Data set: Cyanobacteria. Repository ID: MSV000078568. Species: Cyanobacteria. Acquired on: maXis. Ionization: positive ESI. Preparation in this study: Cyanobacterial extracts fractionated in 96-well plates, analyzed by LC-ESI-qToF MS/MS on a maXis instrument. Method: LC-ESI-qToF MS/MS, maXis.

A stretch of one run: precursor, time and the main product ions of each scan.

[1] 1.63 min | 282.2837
89.0588 44
101.0010 42
118.8729 46
121.1076 66
132.9510 52
132.9877 51
134.9782 44
156.1405 62
162.9819 50
173.0580 43
180.9700 58
184.1675 42
197.9035 56
198.1893 49
220.9578 50
221.0880 44
227.0015 43
241.8930 46
254.9418 43
262.1778 44
262.9486 94
263.8963 46
263.9468 56
264.8951 46
265.1446 43
268.9239 60
280.1091 52
280.1903 100

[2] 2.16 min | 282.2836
111.0821 76
111.1141 65
116.9516 70
137.1444 67
139.1469 65
149.1435 100
152.9472 70
155.1036 67
156.1365 94
167.1373 65
187.1072 72
202.8878 98
206.9994 67
208.9253 80
212.9898 65
215.9219 72
221.9739 69
222.8436 67
242.8134 74
244.8864 80
246.1089 76
251.2026 67
254.9007 76
255.0628 67
258.9427 78
268.7838 69
275.9245 65
280.1908 56

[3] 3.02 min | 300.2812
101.0092 4
131.0829 3
140.1434 12
153.0532 3
154.1361 4
160.0833 3
176.0693 3
183.1133 3
209.1453 4
209.9728 21
210.9761 22
211.0136 4
211.0570 3
215.9836 3
217.0116 3
218.8833 3
219.0964 3
223.9714 3
235.1749 3
239.2355 4
249.1127 4
263.7295 4
266.0404 3
283.2039 5
291.1796 4
297.0432 10
298.0439 100
298.2333 6

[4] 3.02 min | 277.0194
145.1001 9
146.0631 9
158.0951 10
163.1119 9
169.1065 11
175.1040 9
195.0875 12
196.0962 25
197.0816 19
197.1170 14
198.0860 11
198.1202 10
202.1205 9
207.9781 20
224.9495 9
229.0979 9
231.1379 11
232.9844 10
249.0046 16
257.1369 9
258.1104 9
259.9967 31
260.9801 9
261.9895 61
262.9967 15
264.0227 41
275.0150 100
275.1253 14

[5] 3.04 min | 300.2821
113.0946 5
115.0760 5
129.0694 5
140.1419 9
147.1137 5
165.0162 5
187.1047 5
209.9708 16
210.9757 34
211.0338 5
218.7743 5
220.1026 13
235.1616 5
242.2092 5
242.9594 5
245.0487 5
255.1648 5
271.2009 5
282.0082 5
282.0350 6
285.1151 5
287.1419 5
297.0416 17
298.0448 100
298.1099 5
298.1653 5
298.1853 8
298.2200 5

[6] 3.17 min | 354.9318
141.0789 16
147.0461 15
150.1321 18
170.1070 14
173.0845 14
183.8033 15
186.0987 15
187.0203 15
230.1102 14
232.0829 17
272.1949 15
274.0105 22
274.1852 19
275.0019 26
276.1562 14
294.1009 16
310.1763 15
319.2220 16
333.9394 16
335.1844 14
336.1398 15
337.8993 31
339.8998 16
341.8983 27
352.2867 15
352.3652 14
352.9271 100
353.1954 19

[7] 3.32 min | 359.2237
82.9392 21
107.0852 23
132.1009 21
147.1109 19
159.1174 25
194.1166 22
205.1099 21
217.0990 21
227.1514 21
235.1275 23
244.1434 19
247.1338 19
249.1309 19
259.1314 24
267.1218 21
278.1072 19
279.1855 46
280.1085 19
282.2805 64
301.2393 20
306.0984 20
311.2304 20
319.1502 21
325.6616 25
333.2007 20
341.2146 21
342.2072 28
357.2025 100

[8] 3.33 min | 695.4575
146.9999 8
241.0330 8
246.1492 7
251.0951 8
255.1674 8
287.1311 7
287.1612 8
303.1284 10
340.0880 9
348.1776 7
352.9326 8
357.2043 12
359.2175 100
360.2190 30
361.2246 13
363.1867 8
373.1935 12
384.2204 8
387.1872 13
407.1654 12
409.1384 9
441.4159 9
465.0022 8
495.2785 9
567.2385 8
573.1222 8
584.1097 11
693.2960 12

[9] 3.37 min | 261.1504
53.9702 9
118.9447 9
137.0560 13
151.0799 9
152.0691 9
155.0760 8
157.0108 9
161.0583 61
161.0954 14
161.1326 8
171.1184 17
173.1325 8
175.1066 13
181.0643 10
185.0558 9
193.0784 9
195.0332 9
199.0760 10
209.0752 9
211.1466 11
219.0949 12
221.0724 9
227.1058 9
229.1198 100
230.1272 19
240.9873 11
246.1623 9
261.1466 33

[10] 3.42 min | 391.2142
164.1201 28
183.0486 27
185.1334 43
197.2101 31
209.0781 27
209.1615 28
217.1227 27
231.0990 45
238.1562 29
265.0414 26
273.1139 28
282.1386 27
287.1632 29
295.1532 27
297.2393 27
299.1984 35
299.9598 34
314.1911 28
315.1577 90
327.9219 28
341.1701 41
343.1436 29
344.2196 29
359.1838 44
374.2101 27
375.2158 53
389.1863 100
389.2302 40

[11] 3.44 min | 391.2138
99.0424 8
125.0980 7
163.0177 8
163.1067 7
173.0896 11
223.0815 7
241.1160 7
251.1365 7
253.0896 7
257.0662 7
260.1601 7
277.1459 9
296.2516 9
297.1699 12
312.1036 7
315.1507 17
315.1775 15
318.0388 7
336.1689 8
347.4024 8
357.2017 14
359.1793 25
360.1824 14
373.0980 7
380.0114 8
389.1879 15
389.2210 20
391.2098 100

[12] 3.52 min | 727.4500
191.0537 6
215.0951 8
219.1296 6
223.0220 6
227.1097 6
260.0361 7
261.3054 6
297.8638 7
300.1180 7
301.1790 14
315.1938 20
316.1837 6
341.1706 7
343.1898 16
348.1706 6
357.2003 9
358.2193 10
360.2256 7
366.0119 6
373.1949 7
374.2181 9
375.0959 6
375.2145 100
376.2222 24
402.2011 5
435.2079 5
486.8941 6
663.8109 6

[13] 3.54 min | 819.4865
193.1337 9
261.1382 8
279.1168 13
334.2048 10
339.1498 20
340.1339 17
375.2157 24
375.2695 8
377.2142 9
390.2509 13
390.2787 12
391.2213 8
404.2436 11
414.0182 9
418.2560 12
419.2576 8
427.2353 8
439.1031 9
480.0587 10
503.3095 33
504.3079 20
510.1798 8
666.7271 8
758.4468 16
759.4269 12
774.0329 9
817.3376 8
819.4746 100

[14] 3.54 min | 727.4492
133.1004 7
161.1351 6
165.0264 7
183.9895 6
196.1242 6
215.1067 7
221.0883 7
272.1357 6
276.1760 6
301.1728 13
315.1942 17
316.2014 8
331.0576 6
343.1923 11
344.2411 7
357.2001 14
358.2439 8
372.1798 10
375.2135 100
376.2133 23
377.2195 15
382.2339 6
387.2075 6
388.2617 7
403.1758 9
453.2031 7
513.2369 6
630.1729 8

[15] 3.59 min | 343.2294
102.0015 53
105.0678 64
110.9711 54
144.1044 62
171.0325 58
171.1184 54
181.1122 53
221.1476 47
227.1789 49
229.1541 47
240.2304 100
241.2345 52
245.1609 47
247.1688 48
262.9781 61
264.0475 48
264.1252 51
265.0705 54
265.1905 48
299.9287 60
301.0742 92
301.1432 88
301.1847 53
303.0528 48
307.1203 53
316.7235 62
325.1704 51
341.2121 66

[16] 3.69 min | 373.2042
159.1127 26
179.1035 25
183.1159 27
209.0867 25
211.1119 25
212.1340 23
213.9467 23
229.0818 38
230.0876 24
233.1120 33
250.1469 23
257.1194 34
258.1397 25
276.1662 25
284.1682 23
286.1534 35
287.9148 27
301.0880 26
301.1398 45
301.1689 36
315.1598 34
336.1436 27
341.1699 54
342.1847 30
342.2284 24
346.7463 28
357.1985 43
371.1808 100

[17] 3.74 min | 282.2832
93.9458 6
135.1177 5
145.0991 8
156.0893 5
156.1315 5
157.0980 5
176.1140 5
187.1451 5
199.9952 5
203.1000 5
205.0682 5
207.0997 8
210.0719 5
212.2034 5
226.2108 10
230.0889 5
233.1088 5
235.1645 5
239.0998 5
243.9095 6
244.1769 5
247.2406 5
249.1492 7
250.1313 5
254.1514 5
265.1967 7
280.1727 7
282.2793 100

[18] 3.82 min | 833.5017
251.1210 9
312.1461 7
314.1396 8
330.9385 6
339.1488 26
340.1362 7
357.1865 8
358.2292 6
365.1448 7
417.2242 6
449.2252 6
450.2973 6
457.6677 7
479.2182 7
481.2988 7
510.8640 6
517.3229 100
518.3240 43
519.3329 13
560.9058 7
561.1227 7
569.3610 7
649.6985 7
772.4633 19
773.4605 8
820.3972 6
830.9445 7
831.8040 6

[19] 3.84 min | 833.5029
104.1111 6
235.1554 6
269.1528 6
278.1376 13
285.1107 6
291.1794 5
302.1698 5
313.3003 6
328.2029 7
339.1543 15
340.1349 23
401.2256 6
404.2436 6
414.4557 6
418.2460 9
433.1988 5
454.3181 6
517.3230 100
518.3269 40
519.3325 11
601.8199 6
650.2814 5
683.2429 6
708.3796 6
772.4675 10
773.4859 8
774.4483 7
830.9997 6

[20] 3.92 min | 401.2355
53.9468 1
91.0574 1
147.0801 1
164.9218 1
186.1342 1
207.1344 1
208.0779 1
213.1646 1
229.1544 2
247.1284 1
267.1390 1
267.7868 1
269.1075 1
283.1327 1
327.1766 1
338.2015 1
341.2077 27
342.1551 1
342.2117 5
343.2140 2
355.2071 1
358.2784 1
382.2151 2
383.2392 1
389.6520 1
399.2105 3
399.6991 1
401.2304 100

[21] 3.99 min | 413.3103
119.0814 21
183.1199 19
199.1455 13
227.1413 15
233.1573 12
233.1968 12
237.1587 14
249.1637 12
277.1902 23
279.2062 22
285.2223 18
288.0866 16
295.2058 19
297.2183 48
298.2231 15
313.2082 16
343.2449 13
357.2040 17
375.2603 14
377.2796 20
378.2855 19
395.2925 100
396.2968 66
400.2355 14
403.2395 13
404.1553 13
411.1648 14
413.3068 55

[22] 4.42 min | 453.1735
140.0829 75
173.1001 65
179.1754 58
235.1417 58
266.8199 78
286.1409 57
296.1352 59
298.1594 61
303.1205 71
309.1990 58
310.2218 62
317.1096 58
324.2449 58
328.9316 81
340.2208 61
359.0920 64
373.2258 68
374.2331 59
375.2172 70
393.6730 65
403.3204 70
409.1646 62
422.3386 65
432.2401 90
443.7238 59
450.2321 62
451.2313 100
451.3576 81

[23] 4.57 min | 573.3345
128.0404 10
170.9753 10
219.0983 10
226.9420 12
244.1243 9
261.1375 10
263.1202 17
269.1465 9
275.0957 10
305.1882 9
325.1992 11
331.1184 9
332.1237 10
335.1154 10
335.1823 11
374.2141 10
399.1817 10
400.1048 9
435.7442 10
443.1797 14
458.3832 11
460.3156 10
478.7738 11
512.7730 10
534.8098 10
555.3901 9
571.3441 21
573.3270 100

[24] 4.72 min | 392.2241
107.9686 7
135.0783 10
151.0331 7
182.0943 7
191.0726 8
191.1094 7
195.1115 9
223.0998 13
224.0881 9
235.0951 10
237.9233 8
239.1776 8
246.1174 12
247.1315 10
270.2028 9
273.1422 8
287.1628 14
288.1688 12
292.1664 100
293.1757 18
295.1505 9
303.1212 10
316.1790 8
351.1716 11
357.2010 11
374.2087 42
375.2117 40
392.2204 36

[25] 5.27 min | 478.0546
125.0960 6
152.9819 6
168.0333 62
170.0293 60
171.0311 12
173.8370 6
201.9962 8
293.1599 8
317.1950 6
320.0105 16
322.0104 25
324.0078 14
348.0078 53
349.0078 19
350.0056 100
350.2451 7
351.0082 23
352.0036 57
353.0100 7
354.0034 7
397.8310 7
414.3063 6
420.7769 6
442.2248 7
443.1628 9
475.2486 8
476.3283 7
478.0584 7

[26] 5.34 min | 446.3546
137.1354 29
153.0558 28
185.1308 24
207.0943 22
231.1199 20
235.1283 20
236.1476 100
237.1549 31
245.1019 23
245.1517 25
273.0036 20
279.2145 24
296.9651 21
311.9318 26
327.1657 22
344.2715 25
346.4094 27
361.1875 20
362.8627 22
365.1297 22
383.1534 25
395.2919 21
402.0382 20
428.3325 33
429.3192 24
431.3240 40
439.2414 24
443.3237 21

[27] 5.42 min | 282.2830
95.0896 100
114.0909 62
123.1225 82
133.0649 69
135.0526 77
135.1150 67
139.1095 77
173.1297 75
177.1612 85
183.9087 66
185.1329 92
191.1475 75
201.1258 79
205.1938 79
206.1529 67
217.1172 67
221.1063 64
229.0970 75
231.1713 75
233.1638 66
238.1869 66
239.1648 79
253.1428 93
253.1722 88
263.2305 67
265.1257 70
265.2522 82
268.1808 64

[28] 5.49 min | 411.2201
88.8676 3
107.0501 4
133.0676 6
155.0841 4
163.1095 4
199.1521 4
201.0977 3
214.1683 5
241.1606 4
255.1143 4
294.1252 5
295.2048 4
298.1875 4
305.1427 4
330.7650 3
337.1370 4
337.1978 4
345.1909 4
353.1283 4
361.2114 3
363.1946 5
364.1891 5
378.2171 100
378.2953 3
379.2204 19
380.2159 5
409.2643 3
409.3021 5

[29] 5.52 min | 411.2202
113.0586 2
151.0799 2
173.1290 2
179.1089 2
198.1027 3
201.0850 4
209.1356 2
213.1294 2
215.1478 2
314.1894 2
321.1685 2
323.1350 2
332.8891 2
336.1892 4
337.1433 2
340.9335 3
343.1853 2
361.2008 4
363.1934 6
373.3712 2
377.2077 3
378.2154 100
379.2195 30
380.2208 4
391.2574 3
393.2050 3
408.1991 2

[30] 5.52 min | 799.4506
133.9814 7
197.0760 8
202.0934 9
242.9873 8
253.1055 8
311.1270 9
312.9025 8
322.1661 7
323.1529 7
335.2044 8
346.1276 8
360.1981 7
363.1992 7
378.2173 81
379.2182 19
380.1896 7
380.2196 16
394.2065 8
396.2047 7
411.2122 100
412.2152 39
421.3197 8
437.1952 7
490.3267 7
686.8220 9
705.4218 7
730.3517 7
795.3868 7

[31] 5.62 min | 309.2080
119.0404 5
119.0795 5
121.0610 34
135.0781 8
137.0585 5
149.0930 21
150.0983 8
151.0769 6
151.1144 5
166.0958 12
171.1056 6
193.1225 5
194.1270 10
195.0968 11
207.0981 12
207.1389 5
211.1382 5
217.1585 5
221.1115 15
233.1963 6
234.1225 5
235.1297 100
236.1354 11
265.2025 5
268.2170 5
291.1954 10
292.1956 7
307.1846 7

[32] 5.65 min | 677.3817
171.0247 18
266.1411 23
301.1814 17
318.1279 19
341.1984 13
351.2194 16
355.1851 13
365.2931 19
370.0215 13
373.2330 16
378.2253 18
379.1703 14
391.2091 15
393.2233 13
396.2604 18
406.0468 14
442.1116 15
480.1554 14
499.1900 14
515.3190 100
516.3103 16
534.2485 15
561.0001 15
633.2551 13
643.2816 15
643.4179 15
654.3335 13
665.1818 13

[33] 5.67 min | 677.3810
111.0405 4
225.1528 4
235.1315 4
251.1024 4
307.0545 5
313.2023 3
325.1530 4
339.1966 7
340.2241 6
358.2366 9
359.2097 5
389.2626 4
394.1795 6
408.1676 4
479.2536 4
486.2943 4
501.1625 3
510.8600 4
511.2560 4
513.3773 4
515.3139 12
516.3328 7
535.1603 5
604.8327 4
614.6769 4
620.9003 4
640.3879 4
677.3730 100

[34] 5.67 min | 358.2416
166.0693 42
179.1438 42
189.1102 49
202.1180 63
203.1236 42
221.1450 60
225.1349 49
228.1102 42
231.0777 42
233.0972 42
237.0827 42
237.9876 44
239.1035 43
249.1413 47
257.1429 48
258.1846 42
271.1587 42
275.9781 42
279.1781 41
282.1658 51
286.2257 44
288.9280 59
313.2379 100
326.2104 73
328.2216 74
340.2262 61
341.2368 47
356.1974 77

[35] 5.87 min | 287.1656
107.0830 44
111.0801 51
113.0692 51
137.0956 48
137.1259 43
151.1141 59
153.0950 44
155.1062 46
158.1175 53
161.1048 70
176.0032 60
193.1089 68
199.1462 46
209.0233 46
209.1326 46
216.0976 52
220.9374 52
233.0998 55
243.2490 63
246.2246 72
251.2218 46
260.0523 44
269.2320 59
277.1494 61
285.0781 45
285.1415 100
285.1890 46
285.2320 47

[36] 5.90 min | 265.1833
95.0834 14
115.0397 7
116.0581 7
131.0829 11
135.0826 8
137.0630 8
139.0748 14
143.0836 10
161.1289 14
163.0788 14
165.0870 8
169.1272 9
172.1248 9
173.1302 11
187.1490 18
189.1711 7
191.1089 7
203.1381 8
205.1596 17
215.1455 12
231.1361 37
232.1376 14
233.1529 100
234.1517 23
247.1062 8
247.1646 10
249.1504 7
263.1618 10

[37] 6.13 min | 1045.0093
291.0704 7
293.0599 17
327.0468 7
329.0397 8
402.0773 16
404.0771 11
438.0567 12
439.0557 9
440.0580 11
442.0388 9
462.0330 12
464.0252 11
476.0357 7
496.0132 17
497.0176 9
498.0094 23
499.0085 9
500.0055 11
531.9882 67
532.9923 15
533.9890 100
534.9911 19
535.9824 78
536.9866 13
537.8287 6
537.9858 26
538.0918 6
716.0181 6

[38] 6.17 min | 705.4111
150.0737 9
185.0906 17
188.0315 11
189.0865 10
228.1189 9
235.1311 9
236.9261 11
268.1107 37
281.0999 9
355.1418 28
366.1685 11
373.1714 17
409.1848 10
410.2012 9
426.1846 10
452.1898 55
465.2567 9
470.2083 10
507.2289 14
526.8582 9
551.2577 17
569.2745 100
570.2727 38
571.2639 15
637.3338 55
638.3376 17
639.3541 14
684.4406 9

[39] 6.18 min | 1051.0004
176.0244 6
203.9953 8
291.0633 6
292.0917 6
293.0596 6
331.0371 9
404.0794 12
405.0836 9
439.0617 11
440.0604 20
442.0516 7
462.0420 14
464.0289 7
496.0220 8
497.0161 6
498.0144 15
499.0175 10
500.0103 18
502.0018 17
531.9937 21
532.9972 16
533.9862 55
534.9925 12
535.9859 100
536.9884 21
537.9805 52
538.9828 11
539.9805 20

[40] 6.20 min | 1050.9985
135.0434 8
169.0188 8
268.0605 8
330.0395 9
331.0297 13
332.0408 11
402.0772 10
404.0786 13
405.0731 8
440.0458 10
440.0930 8
442.0486 10
460.0371 10
463.0353 8
496.0205 15
498.0107 16
500.0063 20
502.0120 21
531.9902 18
532.9845 11
533.9903 54
534.9930 20
535.9866 100
536.9835 30
537.0283 9
537.9843 67
538.9847 13
539.9866 10

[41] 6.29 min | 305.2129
105.0701 34
109.1049 23
113.1012 24
131.1083 23
140.1093 22
157.1010 27
187.1460 32
209.1159 25
213.1648 23
215.1805 22
218.1072 32
220.1045 23
221.1452 22
229.0763 23
233.1125 23
236.2041 24
239.1744 30
243.2207 25
245.8787 22
248.8620 34
257.1864 22
259.0333 22
259.2086 24
270.9525 27
271.0966 25
280.2635 26
303.1890 47
303.2324 100

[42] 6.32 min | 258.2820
85.8705 4
103.0700 5
107.0459 4
111.1159 5
113.0590 5
123.1115 6
129.0876 4
133.0983 4
142.0191 4
147.1138 5
160.0834 6
170.9962 5
173.1318 4
176.0351 4
179.0877 4
179.9651 5
183.2077 4
187.1702 4
188.9799 6
193.0870 5
196.9588 4
207.0313 5
229.0760 4
240.2662 4
246.1781 5
256.2584 8
256.3008 17
258.2782 100

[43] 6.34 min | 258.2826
53.9366 16
105.0679 21
119.0881 20
146.1064 19
147.0582 21
148.9275 16
149.1280 18
151.0897 16
166.1432 16
172.9824 17
196.0631 18
198.1112 18
198.1364 17
207.1858 18
209.0205 18
211.9225 18
214.1623 18
215.0311 17
221.1499 20
222.0958 18
234.9298 19
235.1312 18
237.1375 30
243.0836 21
252.7258 18
255.8871 20
256.2668 36
256.2987 100

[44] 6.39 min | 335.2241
95.0875 5
121.1012 5
151.1117 4
152.9695 3
163.1093 5
175.1094 17
187.0775 3
188.0287 3
195.0983 11
205.1225 4
207.0982 100
207.1313 5
208.1000 10
209.1022 3
224.0965 4
243.2096 6
247.1298 14
247.1782 4
256.0589 3
258.2853 5
273.1824 5
277.2186 10
290.2181 5
299.1994 5
306.1513 4
317.2086 19
318.2175 5
319.2276 8

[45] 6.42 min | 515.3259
107.0459 7
109.0982 8
143.0881 10
168.0390 8
170.0279 18
201.9944 10
202.9870 11
203.9908 29
204.9968 10
205.9888 21
209.1439 8
329.0613 8
355.9659 16
357.9664 11
359.0276 7
379.0959 7
383.9640 38
385.9619 100
386.9639 20
387.9611 32
388.1869 8
389.9513 9
436.1257 8
455.3194 7
465.7926 8
479.2826 8
494.1633 8
513.3273 13

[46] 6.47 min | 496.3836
99.0563 32
104.1047 100
109.1004 27
164.0894 27
184.0692 45
226.9509 32
300.1458 28
305.1283 34
309.6788 28
338.2523 29
344.1456 27
373.6559 29
398.3071 29
408.7542 33
409.2050 28
420.8745 29
426.1296 28
433.2353 32
434.2371 35
436.2224 29
454.2928 28
455.3174 31
460.4905 37
493.2836 30
493.2983 43
494.3310 38
494.3612 38
494.5601 52

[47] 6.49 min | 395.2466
113.0188 99
119.0857 27
169.0878 26
181.0182 25
183.0985 28
186.1093 25
224.1319 25
225.1439 62
226.1517 73
227.1546 36
235.1284 100
236.1307 41
241.1387 57
244.0699 25
249.1456 32
255.1572 34
262.1706 25
263.1341 39
263.1714 29
282.1716 24
307.1530 38
324.0189 26
339.1603 25
351.1851 25
361.2344 80
362.2323 25
379.2807 33
381.2498 29

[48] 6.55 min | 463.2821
121.0683 63
131.0828 55
133.0776 56
137.1351 55
181.0237 68
219.0257 56
240.1720 61
263.1296 79
286.2317 69
287.2361 56
329.2075 56
348.1558 58
350.2162 68
365.2317 62
373.2286 62
381.2033 56
386.6671 68
397.2754 59
400.2397 56
424.2045 66
433.2047 77
443.3204 65
447.7956 63
460.2705 69
460.3291 100
460.7807 58
460.9174 80
461.3234 77

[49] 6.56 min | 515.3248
135.0038 24
143.0359 23
158.9620 28
167.0200 27
171.0233 32
175.0775 26
176.1246 25
177.1059 24
185.7756 40
197.1289 23
203.9891 53
219.1717 25
235.1248 29
276.1560 23
276.2123 29
291.0469 27
296.1248 24
341.1795 28
359.6880 25
383.9666 53
385.9607 100
424.3603 25
430.2065 23
471.1649 32
482.2810 31
495.2084 23
512.7634 29
513.3306 46

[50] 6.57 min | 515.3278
168.0187 26
175.1093 23
201.0778 24
203.9904 79
205.9875 34
226.9523 27
227.1733 23
238.1593 25
266.1411 22
313.2759 23
331.1883 25
340.0669 26
345.0917 23
375.3123 25
383.9640 62
384.9734 23
385.9628 100
386.9544 35
387.9605 46
407.2629 24
429.2127 22
445.3273 26
485.2804 25
485.7585 27
490.7722 27
495.2401 24
512.8001 31
513.3184 29

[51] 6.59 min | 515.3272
97.0248 4
166.0264 5
168.0165 3
175.0703 3
201.9938 9
203.9986 3
204.9886 4
205.9898 3
267.0810 4
297.1097 4
312.1539 4
322.8820 3
331.2833 3
332.9664 3
333.9113 4
337.1963 4
355.0877 4
383.9689 11
385.9640 5
387.2598 3
387.9595 4
411.2461 3
420.0106 4
446.4379 3
451.2745 3
452.2560 4
472.4421 4
515.3201 100
